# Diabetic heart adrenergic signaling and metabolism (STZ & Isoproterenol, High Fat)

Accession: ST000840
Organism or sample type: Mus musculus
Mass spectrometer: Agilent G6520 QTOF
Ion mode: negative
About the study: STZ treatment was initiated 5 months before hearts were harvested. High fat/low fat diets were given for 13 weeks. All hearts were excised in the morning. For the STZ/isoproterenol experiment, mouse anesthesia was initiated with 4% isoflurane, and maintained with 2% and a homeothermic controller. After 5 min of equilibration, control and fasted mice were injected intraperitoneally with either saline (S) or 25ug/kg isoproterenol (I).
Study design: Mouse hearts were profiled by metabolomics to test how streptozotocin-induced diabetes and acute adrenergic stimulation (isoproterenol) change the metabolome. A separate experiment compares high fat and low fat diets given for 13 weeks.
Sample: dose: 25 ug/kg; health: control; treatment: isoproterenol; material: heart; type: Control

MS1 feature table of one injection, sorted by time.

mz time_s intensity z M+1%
309.261 449 1.1e3 - -
407.138 449 1.0e3 - -
617.248 449 8.5e2 1 51
176.035 450 1.6e3 - -
157.078 450 1.5e3 - -
598.286 450 1.2e3 - -
828.527 451 2.0e3 - -
193.045 451 8.2e2 - -
188.011 452 1.5e3 - -
157.111 452 1.1e3 - -
196.067 453 1.1e3 - -
599.211 454 2.3e3 1 49
328.222 454 9.1e2 - -
830.506 456 1.1e3 - -
331.252 456 1.0e3 - -
248.961 456 1.0e3 - -
800.518 457 1.3e3 - -
597.506 457 1.1e3 - -
653.225 457 9.4e2 - -
683.569 457 8.1e2 - -
885.512 458 2.4e3 - -
572.260 459 9.0e2 - -
805.495 460 9.0e2 - -
743.516 461 3.5e3 - -
829.528 461 9.9e2 - -
1121.984 461 9.2e2 - -
171.125 461 8.2e2 - -
441.115 462 3.5e3 - -
538.491 462 8.1e2 - -
596.504 463 2.3e3 - -
172.948 463 2.2e3 - -
443.114 463 1.6e3 1 36
846.558 463 1.4e3 - -
680.594 463 8.2e2 - -
465.120 463 8.2e2 - -
165.045 464 1.7e3 - -
571.269 465 3.3e3 1 32
374.160 465 1.1e3 - -
289.044 465 1.0e3 - -
407.147 465 8.9e2 - -
